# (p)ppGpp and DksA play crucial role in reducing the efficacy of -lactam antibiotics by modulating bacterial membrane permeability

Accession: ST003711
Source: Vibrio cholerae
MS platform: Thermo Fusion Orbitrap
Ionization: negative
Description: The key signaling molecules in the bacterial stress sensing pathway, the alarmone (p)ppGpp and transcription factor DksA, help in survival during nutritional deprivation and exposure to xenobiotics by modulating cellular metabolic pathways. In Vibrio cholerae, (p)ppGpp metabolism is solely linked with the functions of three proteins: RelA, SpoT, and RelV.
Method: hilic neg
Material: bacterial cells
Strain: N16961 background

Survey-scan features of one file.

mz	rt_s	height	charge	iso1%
526.834	538	6.0e3	-	-
648.791	538	5.9e3	-	-
506.748	538	5.5e3	-	-
322.801	538	4.9e3	-	-
111.045	538	4.8e3	-	-
157.052	540	4.8e3	-	-
121.041	542	5.6e3	-	-
306.835	544	7.7e3	-	-
320.804	544	5.5e3	-	-
135.031	544	5.5e3	-	-
215.033	544	4.6e3	-	-
428.849	544	4.6e3	-	-
115.040	546	4.1e4	-	-
123.009	546	5.3e3	-	-
518.698	547	5.0e3	-	-
132.020	547	4.9e3	-	-
246.872	549	7.7e3	-	-
272.838	549	6.8e3	-	-
158.082	549	5.8e3	-	-
325.184	551	2.4e4	1	25
348.786	553	5.9e3	-	-
338.776	553	5.5e3	-	-
664.764	553	5.5e3	-	-
544.723	553	5.2e3	-	-
612.796	553	4.7e3	-	-
135.031	554	4.9e3	-	-
514.818	554	4.6e3	-	-
352.213	558	5.1e3	-	-
402.756	558	4.7e3	-	-
180.840	560	9.5e3	-	-
134.047	562	3.8e4	-	-
241.217	562	1.2e4	-	-
452.836	562	9.1e3	-	-
118.952	562	4.7e3	-	-
334.838	563	1.1e4	-	-
213.186	563	5.6e3	-	-
96.960	563	5.3e3	-	-
108.021	563	4.7e3	-	-
132.020	563	4.7e3	-	-
528.766	563	4.6e3	-	-
354.820	565	5.1e3	-	-
83.025	567	3.6e4	-	-
522.779	567	5.0e3	-	-
115.040	569	3.9e4	-	-
230.845	569	5.0e3	-	-
154.947	570	5.2e3	-	-
151.061	572	8.9e3	-	-
524.771	572	7.5e3	-	-
484.842	572	5.4e3	-	-
134.047	574	3.5e4	-	-
127.001	576	4.2e4	-	-
143.071	576	4.2e4	1	12
157.087	576	3.7e4	-	-
114.056	576	6.2e3	-	-
221.067	576	5.2e3	-	-
482.761	576	4.9e3	-	-
420.779	576	4.6e3	-	-
640.720	577	5.9e3	-	-
257.240	577	5.5e3	-	-
604.782	577	5.3e3	-	-
446.763	577	4.9e3	-	-
120.928	577	4.7e3	-	-
482.844	579	1.1e4	-	-
115.040	581	4.2e4	-	-
468.868	581	5.7e3	-	-
274.854	581	4.8e3	-	-
101.024	583	4.9e4	-	-
80.917	585	6.6e3	-	-
532.842	585	4.6e3	-	-
426.800	586	5.3e3	-	-
450.839	588	1.3e4	-	-
550.814	588	9.8e3	-	-
310.794	588	5.5e3	-	-
450.896	588	5.3e3	-	-
302.781	588	4.7e3	-	-
406.949	588	4.7e3	-	-
180.840	590	8.9e3	-	-
210.932	590	4.9e3	-	-
158.082	592	5.3e3	-	-
135.031	593	4.6e3	-	-
254.891	595	6.5e3	-	-
134.047	597	3.6e4	-	-
530.850	597	5.8e3	-	-
400.758	599	6.9e3	-	-
622.749	599	6.2e3	-	-
312.927	600	5.0e3	-	-
228.848	602	1.1e4	-	-
566.769	602	5.7e3	-	-
111.009	602	4.9e3	-	-
220.793	604	5.4e3	-	-
502.724	604	4.8e3	-	-
548.816	606	1.2e4	-	-
646.793	606	7.9e3	-	-
130.051	606	6.9e3	-	-
312.933	606	5.8e3	-	-
598.706	606	4.6e3	-	-
114.056	608	6.3e3	-	-
234.158	609	6.3e3	-	-
138.031	609	5.0e3	-	-
78.919	611	6.5e3	-	-
130.957	611	6.0e3	-	-
123.009	613	6.0e3	-	-
223.082	613	6.0e3	-	-
630.820	613	4.8e3	-	-
134.047	615	3.9e4	-	-
297.153	615	1.6e4	-	-
322.744	615	6.7e3	-	-
238.801	615	6.1e3	-	-
106.041	616	2.6e4	-	-
252.893	616	2.4e4	-	-
122.036	616	9.1e3	-	-
280.888	616	7.8e3	-	-
169.875	616	6.7e3	-	-
306.770	616	4.8e3	-	-
312.172	618	7.7e3	-	-
141.056	618	7.0e3	-	-
155.046	618	5.5e3	-	-
532.842	618	5.4e3	-	-
135.031	618	5.2e3	-	-
418.724	618	4.8e3	-	-
542.725	618	4.6e3	-	-
250.982	618	4.6e3	-	-
448.847	620	8.3e3	-	-
99.020	620	5.2e3	-	-
468.810	622	1.1e4	-	-
458.910	622	4.6e3	-	-
82.030	623	7.1e3	-	-
662.767	623	5.8e3	-	-
164.046	623	5.2e3	-	-
514.818	623	5.0e3	-	-
83.025	625	4.0e4	-	-
350.870	625	1.5e4	-	-
262.846	625	1.3e4	-	-
296.901	625	1.3e4	-	-
107.025	625	8.5e3	-	-
180.840	625	8.4e3	-	-
436.753	625	5.6e3	-	-
502.725	625	4.8e3	-	-
352.213	625	4.7e3	-	-
339.200	627	6.1e3	-	-
112.023	629	6.7e3	-	-
129.056	631	4.5e4	-	-
396.858	631	4.6e3	-	-
588.751	632	7.1e3	-	-
272.913	632	5.2e3	-	-
127.001	634	3.9e4	-	-
159.965	634	1.2e4	-	-
162.940	634	7.7e3	-	-
380.889	634	5.3e3	-	-
144.075	634	4.8e3	-	-
434.865	636	4.7e3	-	-
151.051	638	4.7e3	-	-
136.923	639	7.1e3	-	-
257.240	639	4.9e3	-	-
526.834	641	5.2e3	-	-
518.698	641	5.1e3	-	-
294.903	643	4.8e4	-	-
420.721	643	5.9e3	-	-
152.046	645	5.5e3	-	-
492.855	647	5.6e3	-	-
382.886	647	4.8e3	-	-
139.051	648	6.3e3	-	-
544.722	648	4.7e3	-	-
670.838	650	6.8e3	-	-
490.774	650	5.3e3	-	-
129.019	652	5.9e3	-	-
127.051	652	5.6e3	-	-
178.062	652	4.7e3	-	-
185.082	654	7.4e3	-	-
124.051	654	6.4e3	-	-
506.748	654	5.8e3	-	-
177.092	654	5.6e3	-	-
157.051	655	4.9e3	-	-
157.087	657	4.0e4	1	12
130.087	657	2.3e4	-	-
119.947	657	4.8e3	-	-
392.797	657	4.6e3	-	-
664.765	659	5.3e3	-	-
410.769	661	5.2e3	-	-
402.756	661	4.7e3	-	-
490.857	662	1.2e4	-	-
434.865	662	5.3e3	-	-
220.793	662	5.1e3	-	-
135.031	666	4.8e3	-	-
111.045	666	4.8e3	-	-
394.859	668	1.6e4	-	-
354.820	668	4.6e3	-	-
311.169	670	3.4e4	-	-
442.826	671	8.4e3	-	-
224.790	671	4.9e3	-	-
154.947	673	6.0e3	-	-
387.275	673	5.6e3	-	-
120.057	675	6.8e3	-	-
378.865	677	7.2e3	-	-
134.944	677	6.4e3	-	-
90.936	677	6.4e3	-	-
686.811	677	4.7e3	-	-
396.858	677	4.6e3	-	-
604.783	677	4.6e3	-	-
171.103	678	3.7e4	-	-
622.750	678	5.5e3	-	-
129.030	678	4.9e3	-	-
167.071	678	4.7e3	-	-
446.764	678	4.7e3	-	-
522.779	680	6.9e3	-	-
466.870	682	9.9e3	-	-
180.840	682	8.6e3	-	-
436.871	682	7.4e3	-	-
124.051	682	6.0e3	-	-
221.067	684	5.7e3	-	-
96.960	684	4.7e3	-	-
302.781	685	5.0e3	-	-
115.040	687	4.5e4	-	-
370.815	687	1.1e4	-	-
110.900	689	5.2e3	-	-
352.919	689	4.6e3	-	-
530.850	691	5.7e3	-	-
410.826	693	4.9e3	-	-
466.813	694	1.6e4	-	-
450.896	694	5.0e3	-	-
418.724	694	4.8e3	-	-
352.868	696	5.7e3	-	-
144.066	696	5.3e3	-	-
270.216	696	5.2e3	-	-
330.898	696	4.8e3	-	-
492.837	698	6.6e3	-	-
215.033	698	5.2e3	-	-
158.090	700	6.0e3	-	-
83.025	701	4.2e4	-	-
127.076	701	6.4e3	-	-
348.786	701	5.4e3	-	-
452.818	701	4.9e3	-	-
180.088	703	4.9e3	-	-
306.835	705	5.9e3	-	-
138.031	705	4.6e3	-	-
110.036	707	9.1e3	-	-
326.188	707	6.4e3	-	-
164.046	707	5.2e3	-	-
124.051	707	5.0e3	-	-
132.020	709	4.8e3	-	-
228.008	710	5.3e3	-	-
638.723	710	4.9e3	-	-
426.801	712	5.5e3	-	-
121.041	712	5.5e3	-	-
116.959	716	8.3e3	-	-
72.009	716	5.0e3	-	-
380.890	717	4.6e3	-	-
434.865	721	5.2e3	-	-
96.960	721	5.1e3	-	-
336.888	721	4.9e3	-	-
127.001	723	3.5e4	-	-
164.035	723	4.6e3	-	-
115.040	724	4.6e4	-	-
134.047	724	3.6e4	-	-
125.035	724	1.3e4	-	-
526.834	724	4.8e3	-	-
352.213	724	4.8e3	-	-
420.251	724	4.6e3	-	-
125.900	726	5.6e3	-	-
135.031	728	5.0e3	-	-
212.874	730	5.4e3	-	-
94.030	730	4.7e3	-	-
169.062	730	4.6e3	-	-
664.765	730	4.6e3	-	-
502.790	732	5.3e3	-	-
120.928	732	4.9e3	-	-
178.062	732	4.7e3	-	-
171.103	733	3.7e4	-	-
230.845	735	4.9e3	-	-
490.774	737	5.7e3	-	-
588.751	737	5.6e3	-	-
540.746	739	7.7e3	-	-
606.778	740	4.7e3	-	-
134.047	742	3.6e4	-	-
138.031	742	5.2e3	-	-
638.723	742	5.1e3	-	-
474.222	746	4.7e3	-	-
171.103	747	3.8e4	-	-
127.001	749	3.5e4	-	-
111.009	749	5.1e3	-	-
420.779	749	4.7e3	-	-
140.035	751	5.4e3	-	-
132.868	751	4.9e3	-	-
143.071	753	4.2e4	-	-
624.746	753	5.9e3	-	-
406.949	753	4.9e3	-	-
134.047	755	3.2e4	-	-
532.842	755	4.9e3	-	-
564.790	756	1.1e4	-	-
157.052	758	5.9e3	-	-
435.270	758	5.7e3	-	-
436.753	758	4.8e3	-	-
151.051	760	5.9e3	-	-
664.765	762	4.8e3	-	-
392.797	762	4.8e3	-	-
550.795	763	5.2e3	-	-
484.842	765	8.9e3	-	-
248.869	765	5.0e3	-	-
622.750	765	4.8e3	-	-
558.892	765	4.6e3	-	-
312.933	767	6.9e3	-	-
236.971	767	6.1e3	-	-
221.067	767	5.5e3	-	-
426.801	767	5.2e3	-	-
638.723	769	5.4e3	-	-
530.793	770	4.8e3	-	-
134.895	772	3.0e4	-	-
542.725	774	4.6e3	-	-
648.791	776	5.9e3	-	-
130.957	776	5.2e3	-	-
382.886	778	4.6e3	-	-
470.790	779	4.7e3	-	-
157.087	781	3.9e4	-	-
291.028	781	8.6e3	-	-
352.919	781	5.1e3	-	-
129.056	785	4.2e4	-	-
134.036	785	7.1e3	-	-
514.818	785	5.0e3	-	-
164.046	785	4.9e3	-	-
144.075	785	4.6e3	-	-
83.025	786	4.5e4	-	-
370.833	786	2.1e4	-	-
136.051	786	9.1e3	-	-
180.840	786	6.6e3	-	-
378.904	786	6.1e3	-	-
124.051	786	5.3e3	-	-
125.900	788	4.8e3	-	-
134.047	792	3.7e4	-	-
506.889	792	7.8e3	-	-
502.724	792	5.0e3	-	-
228.008	794	5.4e3	-	-
264.843	795	8.8e3	-	-
103.040	797	9.2e3	-	-
155.046	797	5.6e3	-	-
115.040	799	4.5e4	-	-
566.788	799	8.5e3	-	-
139.015	799	4.8e3	-	-
522.780	801	5.0e3	-	-
404.812	801	4.8e3	-	-
224.790	804	4.7e3	-	-
288.887	806	1.2e4	-	-
624.746	806	5.8e3	-	-
280.927	810	6.1e3	-	-
299.003	810	5.0e3	-	-
83.025	812	4.1e4	-	-
215.010	813	6.6e3	-	-
272.913	813	5.7e3	-	-
558.892	813	5.3e3	-	-
135.031	815	5.8e3	-	-
205.160	815	5.6e3	-	-
132.057	815	4.8e3	-	-
392.797	815	4.7e3	-	-
98.025	817	3.8e4	-	-
240.798	819	7.1e3	-	-
180.840	820	8.1e3	-	-
173.082	820	5.5e3	-	-
164.035	820	4.6e3	-	-
648.791	822	4.9e3	-	-
426.801	822	4.6e3	-	-
134.047	824	3.9e4	-	-
94.030	824	6.1e3	-	-
352.213	824	5.9e3	-	-
318.864	824	5.6e3	-	-
416.841	824	4.6e3	-	-
129.056	826	4.3e4	-	-
330.898	826	5.7e3	-	-
218.006	827	1.0e4	-	-
572.861	827	8.9e3	-	-
136.941	827	5.5e3	-	-
434.865	829	5.7e3	-	-
354.820	831	5.6e3	-	-
212.874	831	4.8e3	-	-
123.028	833	8.1e3	-	-
156.067	835	5.1e3	-	-
368.836	836	3.1e4	-	-
144.111	836	2.9e4	-	-
143.071	838	4.1e4	-	-
177.092	838	5.2e3	-	-
126.031	838	4.9e3	-	-
83.025	840	4.1e4	-	-
187.098	840	7.3e3	-	-
174.992	843	3.7e4	-	-
119.025	843	6.3e3	-	-
112.051	843	5.3e3	-	-
153.030	845	7.4e3	-	-
272.970	845	5.4e3	-	-
169.087	847	6.8e3	-	-
115.051	849	4.6e3	-	-
141.030	850	5.6e3	-	-
670.838	850	5.5e3	-	-
312.927	850	5.0e3	-	-
129.056	852	4.4e4	-	-
126.019	852	5.5e3	-	-
115.004	852	5.2e3	-	-
127.001	854	3.7e4	-	-
176.981	854	4.6e3	-	-
157.051	856	4.9e3	-	-
134.047	858	3.8e4	-	-
137.035	858	1.4e4	-	-
590.832	858	5.4e3	-	-
